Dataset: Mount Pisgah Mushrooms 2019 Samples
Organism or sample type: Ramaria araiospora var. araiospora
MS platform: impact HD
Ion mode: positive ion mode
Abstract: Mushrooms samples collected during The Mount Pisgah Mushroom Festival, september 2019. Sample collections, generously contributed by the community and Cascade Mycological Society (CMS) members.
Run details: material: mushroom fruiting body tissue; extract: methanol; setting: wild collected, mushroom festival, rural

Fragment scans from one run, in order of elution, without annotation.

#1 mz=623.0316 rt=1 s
125.9662 4.6, 269.9240 5.2, 289.9308 4.9,
309.9421 3.8, 331.9438 11.9, 351.9525 8.4,
353.9467 3.8, 393.9633 18.8, 413.9707 12.2,
415.9664 10.5, 455.9825 17.4, 457.9779 4.9,
475.9893 19.7, 477.9855 33.1, 540.0039 86.9,
541.0073 9.6, 558.0156 24.6, 623.0319 100.0

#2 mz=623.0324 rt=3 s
289.9314 6.0, 331.9425 7.6, 351.9509 6.2,
393.9649 16.3, 413.9706 11.4, 415.9664 8.3,
455.9832 13.8, 457.9783 5.1, 475.9904 16.4,
477.9856 30.0, 478.9866 4.7, 540.0037 80.0,
541.0063 8.2, 558.0151 25.5, 623.0311 100.0

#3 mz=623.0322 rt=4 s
289.9304 3.5, 331.9436 10.2, 351.9532 6.3,
393.9631 16.8, 413.9695 9.0, 415.9673 8.8,
455.9845 12.0, 457.9795 4.2, 475.9903 15.8,
477.9854 27.0, 540.0033 76.8, 541.0078 8.3,
558.0146 21.3, 623.0314 100.0

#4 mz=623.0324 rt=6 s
289.9307 5.0, 331.9433 7.1, 351.9508 4.9,
393.9622 12.0, 413.9702 10.3, 415.9662 9.0,
455.9844 12.3, 457.9804 3.7, 475.9900 15.1,
477.9864 26.6, 478.9866 3.5, 540.0038 71.1,
541.0085 8.5, 558.0169 22.8, 623.0324 100.0

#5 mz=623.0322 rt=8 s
269.9235 3.9, 289.9315 4.5, 331.9437 6.5,
351.9514 5.6, 393.9630 17.8, 395.9590 3.8,
413.9707 10.8, 415.9665 10.8, 455.9843 12.3,
457.9797 4.0, 475.9889 13.7, 477.9843 29.8,
540.0037 82.9, 541.0054 8.0, 558.0137 26.6,
623.0316 100.0

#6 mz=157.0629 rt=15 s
73.9921 7.0, 81.0161 6.4, 82.0213 8.1,
83.0302 50.1, 93.0160 48.8, 95.0310 4.7,
110.0453 100.0, 111.0499 10.9, 152.9282 4.9

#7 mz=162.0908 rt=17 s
60.0483 5.1, 84.0141 6.3, 84.9984 40.3,
86.0027 3.5, 101.0315 2.1, 102.0633 82.2,
103.0112 81.0, 103.0649 3.3, 104.0131 3.1,
160.1116 2.6, 162.0907 100.0

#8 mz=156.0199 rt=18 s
81.0154 9.1, 82.0221 21.7, 83.0302 43.1,
84.0329 5.0, 85.0457 4.1, 93.0157 48.6,
95.0318 20.5, 96.0382 4.7, 109.0485 13.0,
110.0443 100.0, 111.0442 5.0, 111.0639 10.7,
136.0344 10.1, 154.0444 5.2, 154.0833 4.3

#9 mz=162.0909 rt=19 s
58.0338 1.5, 60.0477 2.4, 70.0330 2.9,
81.0034 1.6, 81.0393 3.0, 83.0194 4.1,
84.0142 6.4, 84.0538 1.4, 84.9984 58.2,
85.9995 1.9, 96.0506 1.2, 98.0306 4.3,
100.0841 1.1, 101.0306 2.8, 102.0263 3.2,
102.0638 74.2, 103.0111 68.6, 103.0667 3.5,
104.0155 3.8, 110.0463 1.7, 114.0651 1.6,
144.0404 2.1, 160.1101 4.1, 162.0910 100.0

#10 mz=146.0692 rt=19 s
67.0212 1.3, 68.0171 2.8, 69.0011 8.2,
70.0133 1.3, 70.0326 1.7, 83.0308 5.2,
84.0145 100.0, 84.0506 12.3, 84.9983 3.6,
85.0179 1.9, 86.0303 79.6, 86.0680 1.4,
87.0145 44.7, 88.0185 2.5, 98.0697 2.3,
100.0490 1.9, 102.0274 1.5, 111.0274 10.5,
128.0566 3.4, 130.0236 3.1, 130.0609 1.7,
144.0762 3.2, 146.0697 16.0

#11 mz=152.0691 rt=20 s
69.0007 3.9, 80.0185 8.7, 81.0027 2.8,
83.0321 2.8, 92.9796 3.6, 95.0318 7.1,
98.0307 4.8, 105.0195 3.2, 106.9960 9.5,
107.0336 13.0, 110.0065 15.3, 110.0443 2.1,
122.0489 3.4, 125.0092 9.8, 128.0206 3.9,
134.0574 6.9, 135.0049 23.8, 135.0307 100.0,
135.0700 2.8, 136.0330 2.8, 143.0190 2.6,
150.0566 2.7, 152.0702 5.8

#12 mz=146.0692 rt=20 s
58.0336 1.6, 68.0167 2.0, 69.0015 13.6,
70.0328 7.5, 82.0076 1.3, 83.0319 5.0,
84.0147 88.1, 84.0510 15.3, 85.0310 2.6,
86.0300 100.0, 87.0145 51.1, 88.0147 3.2,
94.0003 1.4, 98.0692 3.0, 100.0481 4.1,
100.9891 1.6, 102.0281 2.8, 104.0402 2.1,
111.0281 7.8, 128.0243 1.4, 128.0572 3.1,
130.0255 2.0, 144.0793 1.7, 146.0699 12.0

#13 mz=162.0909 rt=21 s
58.0309 2.9, 60.0509 3.9, 70.0335 4.6,
71.0277 2.9, 82.0367 2.7, 83.0194 9.0,
84.0131 20.3, 84.0501 6.9, 84.9987 54.9,
85.0234 4.9, 87.0142 9.7, 98.0316 14.8,
100.0122 2.8, 100.0468 4.7, 101.0319 14.8,
101.0504 3.9, 102.0313 3.3, 102.0634 69.4,
103.0115 71.3, 103.0672 12.1, 104.0138 4.9,
110.0426 4.9, 114.0641 3.1, 160.0842 4.7,
160.1126 8.9, 162.0908 100.0

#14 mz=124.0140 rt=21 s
78.0028 60.8, 79.0087 9.1, 80.0189 81.9,
81.0216 6.2, 95.0312 1.4, 96.0160 29.1,
97.0195 1.5, 106.0009 6.5, 112.0137 0.9,
121.9988 4.8, 124.0139 100.0

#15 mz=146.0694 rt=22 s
65.0056 4.9, 69.0004 14.1, 70.0304 8.8,
73.9926 19.1, 79.0257 6.8, 83.0289 4.2,
84.0148 75.2, 84.0511 23.1, 84.9985 9.1,
85.0237 4.9, 86.0297 100.0, 87.0147 62.5,
91.0244 21.3, 94.9820 4.2, 100.0438 4.2,
100.9917 4.6, 103.0262 6.4, 111.0295 4.2,
118.0490 4.2, 119.0251 8.7, 127.0609 4.5,
128.0260 13.0, 130.0247 6.1, 144.0581 4.0,
146.0679 18.3

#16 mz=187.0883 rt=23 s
69.0112 5.8, 70.0331 57.3, 72.0505 14.7,
80.0200 6.1, 82.0351 30.3, 83.0318 5.8,
84.0161 8.2, 84.0514 48.1, 86.0306 5.8,
95.0306 4.9, 96.0524 8.9, 99.0641 4.0,
100.0486 11.4, 102.0257 3.9, 109.0497 10.2,
110.0422 6.0, 111.0223 4.0, 114.0283 10.7,
116.0441 100.0, 117.0472 4.6, 121.0511 4.4,
123.0286 16.4, 123.0656 7.7, 126.0652 5.9,
127.0623 5.0, 128.0455 42.9, 129.0409 4.4,
130.0278 5.0, 130.0618 3.7, 141.0411 4.0,
142.0626 30.0, 144.0781 11.1, 169.0760 5.6,
185.0704 4.4, 185.1099 4.6, 187.0864 7.3

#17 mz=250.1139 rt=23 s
72.0139 33.8, 79.0238 19.6, 81.0392 20.7,
84.0136 41.2, 84.0501 19.1, 84.9993 22.3,
85.0353 24.3, 86.0672 66.6, 87.0704 18.3,
97.0351 17.9, 105.0420 21.4, 107.0223 27.3,
110.0465 22.6, 111.0517 20.2, 112.0491 27.2,
113.0334 55.1, 114.0281 35.1, 116.0450 19.1,
119.0094 23.0, 122.0728 17.5, 123.0535 23.0,
130.0252 20.0, 130.0616 23.5, 132.0768 42.7,
136.0386 100.0, 137.0267 17.0, 150.0673 47.5,
151.0527 43.5, 162.0553 94.5, 168.0817 38.2,
178.0672 17.6, 186.0942 44.4, 188.0382 29.1,
192.0327 46.1, 196.0796 30.3, 232.1005 23.0

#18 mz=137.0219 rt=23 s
64.9810 1.3, 66.9967 2.0, 82.0094 11.6,
83.0099 1.2, 91.0249 19.0, 91.9953 14.4,
92.9796 1.0, 94.0117 15.3, 95.0114 1.0,
107.0219 8.6, 109.0235 3.1, 110.0081 54.1,
111.0101 2.5, 112.0230 1.4, 119.0093 94.6,
119.9939 3.4, 120.0121 6.6, 134.0374 1.1,
137.0218 100.0

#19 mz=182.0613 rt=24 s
65.0044 1.8, 77.0071 8.7, 84.0495 2.0,
91.0251 100.0, 92.0285 8.2, 93.0364 1.5,
94.0152 1.4, 95.0204 49.9, 96.0234 1.7,
103.0250 3.1, 105.0162 7.1, 107.0211 18.2,
108.0249 2.5, 109.0383 5.1, 117.0303 3.0,
118.0376 7.7, 119.0227 61.4, 120.0263 7.7,
121.0513 4.5, 121.9992 1.0, 122.0578 1.6,
123.0188 43.3, 123.0598 1.3, 124.0230 4.7,
125.0453 1.0, 134.0352 2.3, 135.0406 1.2,
135.0667 4.1, 136.0517 62.3, 137.0548 6.8,
138.0670 1.9, 147.0203 8.6, 148.0219 1.2,
164.0494 1.1, 165.0325 5.3

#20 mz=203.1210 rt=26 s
69.0371 16.1, 72.0507 2.9, 82.0367 3.5,
84.0149 3.9, 84.0498 2.2, 86.0338 1.9,
86.0669 100.0, 87.0695 3.1, 91.0283 2.1,
95.0320 3.0, 96.0525 3.5, 98.0318 2.7,
98.0689 3.4, 99.0603 2.6, 100.0476 2.2,
111.0387 1.9, 112.0149 2.2, 120.0548 4.2,
128.0446 4.8, 128.9583 2.2, 130.0402 58.2,
131.0420 6.8, 132.0572 2.3, 138.0671 2.8,
142.0652 5.2, 144.0429 3.1, 146.9746 2.5,
149.0502 2.1, 156.0783 2.2, 156.9561 2.2,
157.0537 22.0, 158.0364 2.4, 158.0604 4.1,
158.0930 3.0, 167.0429 2.1, 185.0493 3.6

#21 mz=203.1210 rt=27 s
68.0206 1.9, 69.0374 6.0, 70.0330 3.5,
72.0091 1.9, 73.9936 2.3, 84.0144 4.5,
84.0527 3.2, 86.0291 2.7, 86.0665 100.0,
87.0713 2.9, 91.0255 1.7, 94.0359 2.0,
98.0329 4.1, 98.0673 3.6, 99.0649 1.8,
100.0457 4.2, 103.0264 2.0, 110.9504 3.1,
114.0287 1.7, 120.0543 3.2, 122.0351 2.3,
128.0451 4.4, 130.0401 55.8, 131.0375 4.4,
140.0276 3.2, 140.0824 2.5, 142.0617 4.7,
144.0441 2.7, 156.0437 1.7, 157.0538 19.9,
158.0581 6.0, 158.0964 2.6, 161.0701 1.7,
166.0644 1.9, 170.0602 2.0, 184.0794 2.6

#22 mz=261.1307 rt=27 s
72.0496 4.4, 84.0148 19.4, 84.0507 17.9,
84.9983 84.8, 86.0665 100.0, 87.0006 9.4,
87.0702 4.9, 99.0149 4.3, 102.0266 14.8,
110.0331 4.3, 114.0270 4.4, 118.0385 4.5,
124.0141 4.0, 127.0247 12.5, 128.0462 4.2,
130.0255 22.8, 130.0605 4.0, 131.0340 9.0,
132.0776 30.9, 136.0503 5.5, 140.0465 4.9,
142.0646 4.5, 144.0418 5.6, 144.0791 30.0,
145.0267 10.9, 145.0518 6.2, 147.0515 4.4,
148.0367 21.6, 153.0805 4.2, 156.0448 4.5,
182.0984 18.3, 189.0436 7.2, 200.1103 37.8,
201.0845 8.8, 228.1074 12.5, 259.1163 4.0

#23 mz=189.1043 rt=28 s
69.0375 9.0, 70.0325 15.6, 72.0487 5.2,
81.0100 4.0, 82.0347 7.7, 84.0511 15.4,
86.0668 100.0, 95.0433 4.7, 96.0514 9.2,
108.0529 4.2, 109.0380 7.2, 112.0511 4.0,
113.0555 3.9, 120.0571 3.9, 121.0097 4.2,
121.9413 5.1, 124.0874 6.2, 128.0492 6.2,
130.0369 6.4, 130.0626 8.9, 140.0649 4.5,
142.0612 4.2, 142.0995 16.3, 144.0792 8.9,
148.0392 4.6, 170.0591 3.9

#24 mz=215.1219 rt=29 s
70.0332 38.0, 71.0362 2.3, 72.0124 2.1,
72.0485 34.1, 73.0526 3.8, 82.0228 1.4,
84.0152 3.4, 84.0497 4.0, 86.0670 2.3,
91.0252 2.4, 95.0332 4.1, 96.0509 1.9,
98.0332 3.3, 100.0115 4.3, 110.0439 2.7,
112.0111 1.4, 112.9965 1.4, 115.0604 2.2,
116.0443 100.0, 117.0476 4.6, 121.0518 1.8,
125.0459 10.1, 126.0650 1.6, 128.0439 2.0,
129.0782 1.5, 132.0541 2.6, 137.0492 2.8,
138.0788 4.0, 154.0479 1.7, 154.0655 3.2,
167.0997 1.5, 168.0591 1.6, 169.0779 2.3,
171.0926 1.7, 182.0726 7.6, 213.1179 1.6

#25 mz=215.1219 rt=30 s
70.0331 38.4, 71.0367 2.8, 72.0491 88.3,
73.0537 4.2, 84.0513 7.1, 86.0657 2.7,
87.0153 1.9, 93.0143 1.2, 94.9958 1.3,
95.0309 3.0, 98.0306 2.1, 100.0134 3.9,
114.0295 2.4, 114.0653 1.4, 115.0606 1.6,
116.0445 100.0, 117.0467 4.3, 120.0551 2.3,
121.0528 1.5, 125.0445 1.8, 128.9649 1.2,
137.0029 2.1, 137.0465 3.6, 138.0796 4.5,
149.0891 1.4, 154.0270 1.3, 154.0638 2.2,
156.0804 1.5, 165.0864 1.4, 167.0983 1.4,
171.0953 1.7, 182.0725 5.7, 183.0536 1.3,
196.0913 1.5, 198.0977 1.4, 213.0557 2.2

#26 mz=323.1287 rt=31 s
70.0333 3.4, 84.0501 3.9, 95.0316 1.8,
110.0443 1.9, 112.0605 3.8, 112.0857 2.4,
116.0452 3.1, 120.0555 2.5, 136.9995 100.0,
138.0023 6.7, 142.0246 1.6, 154.1119 1.9,
175.0983 10.5, 182.0621 1.7, 185.0782 2.7,
194.0624 12.5, 195.0677 2.7, 195.9892 1.9,
219.0412 1.6, 224.0212 15.2, 225.0240 2.1,
225.1065 3.0, 238.0347 1.4, 249.0177 10.8,
250.0208 1.5, 261.0189 29.0, 262.0208 6.1,
262.1428 2.1, 263.1265 2.6, 277.0140 2.2,
278.0478 1.8, 295.0996 2.8, 305.1496 7.2,
312.1250 1.8, 320.0940 5.5, 321.0966 1.5

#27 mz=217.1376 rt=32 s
70.0330 30.5, 71.0358 2.1, 72.0488 100.0,
73.0524 3.7, 79.0230 1.9, 81.0365 1.5,
84.0130 2.7, 84.0508 4.8, 86.0297 1.8,
86.0667 1.9, 98.0316 9.9, 103.0265 2.0,
105.0408 1.6, 114.0644 1.6, 116.0439 69.8,
117.0483 4.9, 118.0444 1.8, 118.0601 2.1,
119.0414 2.4, 119.0560 2.2, 128.0444 3.4,
129.0777 1.5, 130.0387 2.8, 130.0608 5.3,
137.0004 2.7, 149.0478 1.8, 155.9734 1.6,
158.0377 2.7, 158.0583 3.9, 159.0485 2.0,
159.0681 2.8, 159.9987 1.6, 188.9868 1.6,
195.9858 1.6, 203.0974 1.8, 217.1374 3.0

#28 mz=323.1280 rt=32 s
70.0323 3.9, 84.0513 3.2, 112.0609 3.1,
116.0443 2.9, 120.0549 19.4, 128.0469 2.9,
130.0624 1.9, 136.9994 100.0, 138.0021 6.4,
140.0554 2.0, 142.0262 6.0, 154.1128 3.1,
158.0664 3.2, 166.0646 9.6, 175.0976 13.9,
185.0784 3.7, 186.0574 2.5, 194.0623 12.0,
195.0672 5.2, 195.9878 2.9, 222.0261 2.1,
224.0211 15.3, 225.0236 2.3, 233.1196 2.2,
249.0182 8.3, 261.0180 29.9, 262.0214 4.2,
262.1389 2.1, 263.1218 2.1, 277.0151 2.7,
288.1176 2.3, 295.0994 2.2, 303.1065 2.0,
305.1477 10.5, 306.1525 2.7, 320.0960 4.8

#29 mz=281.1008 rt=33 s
70.0333 6.4, 91.0257 2.4, 98.0322 2.2,
103.0267 10.9, 107.0219 2.3, 109.0238 2.5,
110.0450 3.3, 116.0448 2.7, 120.0553 100.0,
121.0565 6.1, 123.0291 7.3, 130.0411 5.2,
131.0421 2.1, 136.0383 13.6, 137.0219 18.0,
138.0281 3.6, 144.0050 4.2, 146.0383 6.2,
149.0003 3.8, 150.0295 2.5, 150.0552 45.2,
151.0593 4.6, 152.0349 6.7, 153.0183 5.2,
157.0555 3.2, 158.0370 9.9, 160.0518 3.2,
165.0343 3.2, 166.0344 2.1, 166.0650 9.9,
173.0504 9.3, 174.0323 6.1, 195.0953 2.4,
201.0397 2.3, 202.0295 2.8, 281.0985 2.3

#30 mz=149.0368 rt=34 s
62.9488 4.1, 77.0075 37.1, 78.0137 6.9,
79.0225 23.4, 84.0134 13.0, 91.0257 5.2,
93.0393 5.9, 95.0215 23.2, 96.0254 4.6,
102.0187 4.2, 103.0265 100.0, 104.0299 16.0,
105.0175 20.1, 105.0396 4.8, 120.0544 3.9
